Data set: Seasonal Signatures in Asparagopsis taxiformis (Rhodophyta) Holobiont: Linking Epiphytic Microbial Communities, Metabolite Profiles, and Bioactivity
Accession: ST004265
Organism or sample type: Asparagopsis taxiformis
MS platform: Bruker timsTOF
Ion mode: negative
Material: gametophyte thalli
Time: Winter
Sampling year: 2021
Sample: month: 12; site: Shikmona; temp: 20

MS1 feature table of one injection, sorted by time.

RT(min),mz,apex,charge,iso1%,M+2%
0.50,348.754,4.3e5,1,6,93
0.50,380.714,2.1e5,-,-,-
0.50,262.839,1.9e5,-,-,-
0.50,270.844,1.7e5,1,6,52
0.50,204.914,1.5e5,1,6,97
0.50,346.756,1.5e5,1,6,-
0.50,260.841,9.8e4,-,-,-
0.50,264.837,9.7e4,-,-,-
0.50,268.846,8.7e4,-,-,-
0.50,128.893,8.4e4,-,-,-
0.50,222.907,7.7e4,-,-,-
0.50,180.827,7.6e4,-,-,-
0.50,220.909,7.3e4,-,-,-
0.50,192.914,4.8e4,-,-,-
0.50,194.912,4.8e4,-,-,-
0.50,188.919,4.8e4,-,-,-
0.50,190.917,4.3e4,-,-,-
0.50,178.917,4.2e4,-,-,-
0.50,160.843,4.0e4,-,-,-
0.50,176.919,4.0e4,-,-,-
0.50,150.922,3.5e4,-,-,-
0.50,148.924,3.4e4,-,-,-
0.50,434.673,2.8e4,-,-,-
0.50,202.899,2.8e4,-,-,-
0.50,204.897,2.7e4,-,-,-
0.50,160.965,2.6e4,-,-,-
0.50,304.805,2.4e4,-,-,-
0.50,268.896,2.4e4,-,-,-
0.50,296.759,2.3e4,-,-,-
0.50,298.757,2.1e4,-,-,-
0.50,130.891,2.1e4,-,-,-
0.50,436.671,2.0e4,-,-,-
0.50,432.675,2.0e4,-,-,-
0.50,158.845,2.0e4,-,-,-
0.50,226.832,2.0e4,-,-,-
0.50,162.841,1.9e4,-,-,-
0.50,324.814,1.9e4,-,-,-
0.50,344.762,1.8e4,-,-,-
0.50,306.802,1.7e4,-,-,-
0.50,218.849,1.7e4,-,-,-
0.50,142.917,1.6e4,-,-,-
0.50,238.921,1.5e4,-,-,-
0.50,250.885,1.5e4,-,-,-
0.50,342.765,1.5e4,-,-,-
0.50,252.901,1.4e4,-,-,-
0.50,236.905,1.4e4,-,-,-
0.50,115.004,1.4e4,-,-,-
0.50,184.928,1.3e4,-,-,-
0.50,316.832,1.3e4,-,-,-
0.50,140.919,1.3e4,-,-,-
0.50,164.919,1.3e4,-,-,-
0.50,318.830,1.2e4,-,-,-
0.50,206.930,1.2e4,-,-,-
0.50,182.930,1.2e4,-,-,-
0.50,236.923,1.2e4,-,-,-
0.50,166.917,1.2e4,-,-,-
0.50,222.880,1.2e4,-,-,-
0.50,398.739,1.2e4,-,-,-
0.50,208.928,1.1e4,-,-,-
0.50,226.894,1.1e4,-,-,-
0.50,129.056,1.1e4,-,-,-
0.50,466.767,1.0e4,-,-,-
0.50,294.762,1.0e4,-,-,-
0.50,302.807,1.0e4,-,-,-
0.50,142.999,9.9e3,-,-,-
0.50,326.813,8.5e3,-,-,-
0.50,390.750,7.6e3,-,-,-
0.50,308.824,7.1e3,-,-,-
0.50,284.823,6.9e3,-,-,-
0.50,480.662,6.8e3,-,-,-
0.50,188.905,6.4e3,-,-,-
0.50,140.983,6.2e3,-,-,-
0.50,124.989,6.1e3,-,-,-
0.50,464.769,5.6e3,-,-,-
0.50,198.887,5.5e3,-,-,-
0.50,340.767,5.3e3,-,-,-
0.50,468.653,4.9e3,-,-,-
0.50,412.733,4.9e3,-,-,-
0.50,326.832,4.8e3,-,-,-
0.50,450.643,4.7e3,-,-,-
0.50,468.765,4.5e3,-,-,-
0.50,340.871,4.5e3,-,-,-
0.50,282.825,4.4e3,-,-,-
0.50,121.030,4.3e3,-,-,-
0.53,366.765,2.7e5,1,5,96
0.53,268.828,2.2e5,1,5,48
0.53,220.829,2.1e5,-,-,-
0.53,352.750,1.3e5,1,5,-
0.53,266.830,1.1e5,1,5,-
0.53,364.767,9.0e4,1,5,-
0.53,370.760,8.6e4,1,6,-
0.53,262.822,6.0e4,-,-,-
0.53,264.819,5.9e4,-,-,-
0.53,244.828,5.5e4,-,-,-
0.53,324.754,3.7e4,-,-,-
0.53,326.752,3.4e4,-,-,-
0.53,242.830,2.8e4,-,-,-
0.53,116.928,2.6e4,-,-,-
0.53,246.826,2.6e4,-,-,-
0.53,179.038,2.5e4,-,-,-
